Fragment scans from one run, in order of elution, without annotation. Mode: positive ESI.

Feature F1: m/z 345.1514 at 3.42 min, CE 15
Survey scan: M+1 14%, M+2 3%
#Mass	norm. int.
128.876	35
130.065	44
142.159	35
161.820	36
278.824	31
297.247	34
327.134	32
338.064	36
342.013	31
345.152	999

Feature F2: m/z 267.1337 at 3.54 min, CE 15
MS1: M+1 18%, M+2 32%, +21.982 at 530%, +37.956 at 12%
#Mass	norm. int.
108.090	733
116.060	982
147.016	782
147.075	649
163.055	699
170.159	833
173.985	682
178.997	999
211.074	616
213.075	649

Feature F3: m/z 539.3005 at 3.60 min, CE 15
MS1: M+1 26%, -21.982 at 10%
#Mass	norm. int.
179.122	198
193.121	221
195.044	180
246.922	198
272.075	279
307.094	189
347.072	216
366.173	171
539.297	396
539.305	999

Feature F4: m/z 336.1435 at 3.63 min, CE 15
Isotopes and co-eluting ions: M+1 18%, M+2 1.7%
#Mass	norm. int.
125.024	409
166.981	318
171.861	442
173.096	318
175.041	749
193.052	999
199.154	451
260.894	407
277.138	380
319.120	380

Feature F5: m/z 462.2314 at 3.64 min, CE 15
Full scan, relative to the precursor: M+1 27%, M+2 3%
#Mass	norm. int.
151.111	128
227.126	282
232.071	119
240.081	119
243.051	176
287.131	130
320.134	179
339.297	149
388.112	182
462.228	999

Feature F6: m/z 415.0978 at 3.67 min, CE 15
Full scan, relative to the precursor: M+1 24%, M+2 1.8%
#Mass	norm. int.
155.985	698
167.025	555
180.102	534
202.967	872
207.040	745
221.048	523
256.844	904
282.013	729
298.937	571
319.172	999

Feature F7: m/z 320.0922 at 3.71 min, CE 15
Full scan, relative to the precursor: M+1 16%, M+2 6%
#Mass	norm. int.
115.054	343
130.066	999
131.018	293
153.071	312
160.054	312
179.991	225
209.043	262
210.021	375
214.098	293
245.131	281

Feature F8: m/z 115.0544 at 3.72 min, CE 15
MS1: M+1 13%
#Mass	norm. int.
113.039	58
115.056	999

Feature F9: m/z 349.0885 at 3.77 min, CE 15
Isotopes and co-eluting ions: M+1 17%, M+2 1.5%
#Mass	norm. int.
120.076	922
142.075	730
161.097	593
201.041	749
211.871	692
236.015	749
236.041	615
272.124	807
305.121	999
349.091	825

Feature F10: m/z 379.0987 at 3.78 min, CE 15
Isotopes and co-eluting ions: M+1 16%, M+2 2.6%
#Mass	norm. int.
160.117	213
189.969	999
190.979	223
205.077	303
206.973	406
207.979	375
219.970	196
260.976	198
260.982	280
264.010	186

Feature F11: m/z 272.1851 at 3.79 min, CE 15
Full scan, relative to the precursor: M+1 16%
#Mass	norm. int.
107.087	701
140.917	824
143.085	999
147.039	876
148.909	683
167.072	841
168.080	806
199.075	964
200.067	773
206.017	736

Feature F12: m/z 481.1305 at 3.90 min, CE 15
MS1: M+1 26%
#Mass	norm. int.
242.086	55
263.058	58
282.160	44
305.101	999
306.099	121
307.115	94
314.103	52
349.121	51
411.678	47
465.136	42

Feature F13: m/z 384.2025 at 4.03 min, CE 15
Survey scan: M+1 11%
#Mass	norm. int.
103.088	294
173.132	283
179.017	234
191.144	234
207.099	485
249.042	262
251.138	229
279.132	234
320.066	240
384.202	999

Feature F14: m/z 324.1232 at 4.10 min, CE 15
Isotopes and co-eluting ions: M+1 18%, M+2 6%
#Mass	norm. int.
119.089	999
137.095	518
145.068	432
160.988	629
165.090	542
180.101	567
180.979	444
237.934	481
280.166	432
324.125	689

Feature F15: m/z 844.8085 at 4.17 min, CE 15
#Mass	norm. int.
349.861	999
406.057	456
413.149	496
527.928	472
574.073	967
684.707	456
725.325	527
765.164	661
807.703	448
836.327	582

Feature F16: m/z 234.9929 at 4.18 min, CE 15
#Mass	norm. int.
107.004	170
117.072	233
128.064	182
132.903	999
145.101	233
147.119	123
149.132	348
149.908	210
149.974	130
150.914	403

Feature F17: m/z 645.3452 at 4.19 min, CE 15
#Mass	norm. int.
313.104	836
325.057	636
332.724	599
373.105	690
374.803	672
531.252	872
609.191	999
633.676	654
639.322	654
639.348	963

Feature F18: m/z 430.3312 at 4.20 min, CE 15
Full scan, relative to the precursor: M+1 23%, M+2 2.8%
#Mass	norm. int.
167.013	38
169.088	54
180.871	41
196.237	48
207.975	47
253.026	89
307.091	39
349.142	65
411.269	65
430.330	999

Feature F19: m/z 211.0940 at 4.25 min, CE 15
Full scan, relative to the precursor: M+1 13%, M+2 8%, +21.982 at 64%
#Mass	norm. int.
133.014	170
149.905	155
152.063	999
155.060	163
165.072	302
171.994	287
172.063	186
181.063	285
197.060	178
198.141	240

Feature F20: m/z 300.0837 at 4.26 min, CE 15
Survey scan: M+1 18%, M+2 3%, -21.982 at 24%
#Mass	norm. int.
109.982	148
130.017	144
153.018	999
179.000	148
184.121	124
184.982	140
192.977	124
194.094	148
222.050	132
287.925	128

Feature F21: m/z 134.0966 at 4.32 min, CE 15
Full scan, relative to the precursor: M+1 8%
#Mass	norm. int.
106.063	999
134.097	909

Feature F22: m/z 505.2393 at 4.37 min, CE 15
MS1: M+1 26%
#Mass	norm. int.
103.961	41
185.043	57
200.028	42
217.053	51
334.106	55
343.188	120
344.197	51
404.793	45
433.377	49
505.239	999

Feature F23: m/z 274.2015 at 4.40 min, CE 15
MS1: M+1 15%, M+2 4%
#Mass	norm. int.
105.069	362
127.039	336
136.991	319
168.927	431
175.040	329
175.048	421
193.053	999
195.916	620
201.166	491
220.076	353

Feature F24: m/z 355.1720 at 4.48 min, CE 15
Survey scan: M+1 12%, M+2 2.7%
#Mass	norm. int.
115.941	847
134.069	586
134.095	999
150.023	717
152.062	760
154.998	652
156.999	608
160.144	608
171.014	695
214.985	825

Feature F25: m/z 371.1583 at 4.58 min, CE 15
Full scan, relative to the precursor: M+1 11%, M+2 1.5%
#Mass	norm. int.
107.087	337
132.042	182
147.997	171
149.134	176
150.135	358
163.001	166
193.118	374
194.123	326
195.136	999
257.025	289

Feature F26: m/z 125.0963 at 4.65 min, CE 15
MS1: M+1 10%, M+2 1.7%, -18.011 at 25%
#Mass	norm. int.
102.822	999

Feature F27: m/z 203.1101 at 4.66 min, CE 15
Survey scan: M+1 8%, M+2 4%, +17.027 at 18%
#Mass	norm. int.
103.056	999
115.053	564
119.085	710
122.072	660
129.074	785
130.064	951
143.086	785
145.065	595
154.067	571
188.075	642

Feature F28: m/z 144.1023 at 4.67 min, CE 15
#Mass	norm. int.
102.013	434
103.055	288
103.059	301
116.058	376
128.061	434
129.070	565
144.100	999

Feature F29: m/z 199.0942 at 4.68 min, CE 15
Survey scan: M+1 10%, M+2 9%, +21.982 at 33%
#Mass	norm. int.
101.059	541
112.955	458
117.068	500
121.949	643
128.063	622
131.052	395
150.042	437
157.102	437
163.042	583
183.091	999

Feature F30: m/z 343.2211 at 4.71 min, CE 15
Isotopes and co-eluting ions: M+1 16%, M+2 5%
#Mass	norm. int.
112.113	140
126.893	137
128.967	106
186.112	106
191.942	129
226.898	162
240.127	190
264.109	115
324.113	112
343.222	999

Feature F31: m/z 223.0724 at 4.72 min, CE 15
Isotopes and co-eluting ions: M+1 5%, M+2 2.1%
#Mass	norm. int.
109.967	661
132.904	422
133.913	999
134.096	408
149.906	366
158.850	408
166.078	549
183.088	366
183.118	310
191.087	366

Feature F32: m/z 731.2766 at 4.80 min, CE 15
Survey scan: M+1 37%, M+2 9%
#Mass	norm. int.
191.074	150
281.104	178
297.097	232
325.098	81
385.116	999
386.120	115
471.118	129
555.244	400
556.250	86
731.275	536

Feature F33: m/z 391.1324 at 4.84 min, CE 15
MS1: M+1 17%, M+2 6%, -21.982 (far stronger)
#Mass	norm. int.
120.987	147
133.065	118
149.024	169
197.081	118
198.085	121
215.105	141
216.105	130
217.015	116
324.941	144
391.134	999

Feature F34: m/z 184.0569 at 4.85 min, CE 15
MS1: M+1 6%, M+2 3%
#Mass	norm. int.
127.053	743
128.060	410
133.003	999
153.073	871

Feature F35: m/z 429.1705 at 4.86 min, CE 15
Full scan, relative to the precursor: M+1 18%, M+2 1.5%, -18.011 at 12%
#Mass	norm. int.
144.080	448
181.057	430
186.092	364
202.090	364
211.153	420
253.144	954
255.102	579
269.105	532
304.082	999
362.766	476

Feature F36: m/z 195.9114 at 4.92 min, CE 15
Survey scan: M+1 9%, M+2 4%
#Mass	norm. int.
108.051	636
113.965	454
117.935	885
124.085	493
136.930	363
140.049	999
158.963	500
168.072	749
168.090	340
184.077	454

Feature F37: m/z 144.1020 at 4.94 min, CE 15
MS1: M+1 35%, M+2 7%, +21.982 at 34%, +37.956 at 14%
#Mass	norm. int.
115.056	538
116.060	999
117.068	762
127.054	359

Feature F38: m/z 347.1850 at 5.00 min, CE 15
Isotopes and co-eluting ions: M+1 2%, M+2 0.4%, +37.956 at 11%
#Mass	norm. int.
126.025	567
133.065	492
168.078	462
168.910	597
180.084	477
202.110	731
240.727	999
243.086	910
258.895	492
332.014	462

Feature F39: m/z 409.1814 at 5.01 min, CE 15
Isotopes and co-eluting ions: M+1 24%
#Mass	norm. int.
133.100	443
185.094	340
189.035	350
199.023	340
210.099	587
218.938	391
233.153	999
289.109	391
309.123	474
335.155	505

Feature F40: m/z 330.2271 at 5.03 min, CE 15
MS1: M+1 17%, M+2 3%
#Mass	norm. int.
109.104	204
123.121	220
124.119	201
133.100	176
141.128	866
142.132	192
151.112	163
253.141	278
292.223	173
330.224	999

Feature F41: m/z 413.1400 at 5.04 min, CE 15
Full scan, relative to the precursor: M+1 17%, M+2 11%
#Mass	norm. int.
150.097	170
210.093	173
231.106	196
231.261	248
232.104	236
237.109	999
249.839	181
257.131	163
350.263	196
413.141	403

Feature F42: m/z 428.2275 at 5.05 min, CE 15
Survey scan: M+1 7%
#Mass	norm. int.
117.069	90
150.971	94
161.094	97
172.977	150
173.083	157
204.857	117
304.079	200
320.109	117
365.426	124
428.229	999

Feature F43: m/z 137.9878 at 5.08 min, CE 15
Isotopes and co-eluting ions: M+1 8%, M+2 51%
#Mass	norm. int.
103.282	999

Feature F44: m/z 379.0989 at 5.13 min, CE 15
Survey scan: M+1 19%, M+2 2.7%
#Mass	norm. int.
107.018	361
175.998	337
179.036	397
207.000	493
223.066	445
235.137	349
259.804	445
275.018	361
305.908	999
354.917	397

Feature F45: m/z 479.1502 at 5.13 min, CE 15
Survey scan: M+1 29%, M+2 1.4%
#Mass	norm. int.
146.990	35
153.020	186
177.020	36
177.055	183
221.082	43
282.963	40
285.110	36
303.087	148
303.120	999
304.125	171

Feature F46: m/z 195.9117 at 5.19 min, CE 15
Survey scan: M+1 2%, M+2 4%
#Mass	norm. int.
110.072	305
113.962	813
118.920	305
122.099	559
124.050	474
142.079	999
146.038	372
169.908	440
181.088	334
194.092	322

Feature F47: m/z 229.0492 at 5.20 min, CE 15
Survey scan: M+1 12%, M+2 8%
#Mass	norm. int.
127.054	894
128.062	771
132.901	873
148.001	631
150.916	988
157.064	596
168.926	666
170.101	666
186.063	999
191.946	631

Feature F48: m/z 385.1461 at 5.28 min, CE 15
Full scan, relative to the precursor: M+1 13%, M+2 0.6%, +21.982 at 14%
#Mass	norm. int.
112.964	559
113.097	919
115.053	559
160.100	719
219.029	879
247.882	919
253.081	579
284.805	999
291.762	719
329.083	619

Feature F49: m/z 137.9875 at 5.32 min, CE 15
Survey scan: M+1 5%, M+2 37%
#Mass	norm. int.
104.511	999
109.299	375
122.079	384

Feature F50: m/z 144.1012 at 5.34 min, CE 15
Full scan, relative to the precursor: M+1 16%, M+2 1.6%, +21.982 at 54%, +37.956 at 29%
#Mass	norm. int.
133.092	313
144.102	999

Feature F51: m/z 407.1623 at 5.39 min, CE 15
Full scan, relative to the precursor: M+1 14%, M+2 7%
#Mass	norm. int.
105.071	103
116.063	110
131.050	215
159.043	146
175.040	112
176.045	95
233.026	999
233.117	177
235.125	87
274.141	143

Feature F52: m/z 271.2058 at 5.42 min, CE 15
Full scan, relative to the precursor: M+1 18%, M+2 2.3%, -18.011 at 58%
#Mass	norm. int.
128.907	422
132.902	999
136.934	352
145.099	619
169.098	478
184.077	324
189.023	394
200.023	394
206.859	422
212.869	464

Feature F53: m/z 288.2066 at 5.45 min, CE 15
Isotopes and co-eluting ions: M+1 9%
#Mass	norm. int.
119.088	378
144.101	512
145.106	999
159.053	366
185.005	463
192.844	451
210.874	773
228.135	420
239.031	366
272.747	658

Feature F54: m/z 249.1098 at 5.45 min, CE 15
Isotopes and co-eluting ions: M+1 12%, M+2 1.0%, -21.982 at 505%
#Mass	norm. int.
124.077	141
132.905	306
133.913	121
149.907	999
150.916	144
165.068	132
167.917	458
180.078	106
190.933	126
213.022	129

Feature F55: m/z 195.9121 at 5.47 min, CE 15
#Mass	norm. int.
105.073	545
118.919	424
142.074	999
152.121	424
165.071	787
174.047	454
181.086	696
186.130	696

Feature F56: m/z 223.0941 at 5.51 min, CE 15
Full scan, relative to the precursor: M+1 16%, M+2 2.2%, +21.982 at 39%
#Mass	norm. int.
132.903	228
133.910	266
134.057	235
141.874	291
149.061	999
149.903	288
151.007	316
165.063	240
173.029	240
217.246	240

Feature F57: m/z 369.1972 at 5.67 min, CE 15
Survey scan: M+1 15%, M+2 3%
#Mass	norm. int.
105.070	699
121.103	799
157.978	699
175.877	999
183.076	799
215.998	749
218.025	892
227.067	799
250.028	749
294.092	724

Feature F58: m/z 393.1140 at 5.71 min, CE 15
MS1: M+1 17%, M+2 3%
#Mass	norm. int.
108.927	550
121.100	612
140.006	647
217.083	840
217.088	999
250.183	541
268.141	701
290.009	523
295.107	506
318.165	772

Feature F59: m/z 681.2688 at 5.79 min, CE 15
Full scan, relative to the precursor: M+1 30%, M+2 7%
#Mass	norm. int.
119.011	64
185.038	36
203.052	52
273.056	37
313.046	24
361.073	999
362.077	221
363.084	38
398.915	294
681.267	533

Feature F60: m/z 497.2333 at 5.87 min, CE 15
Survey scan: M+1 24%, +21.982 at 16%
#Mass	norm. int.
273.120	471
320.128	555
320.135	500
321.111	490
321.203	999
323.185	771
323.217	471
458.695	471
481.266	509
497.240	711

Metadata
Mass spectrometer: Waters SYNAPT G2-S
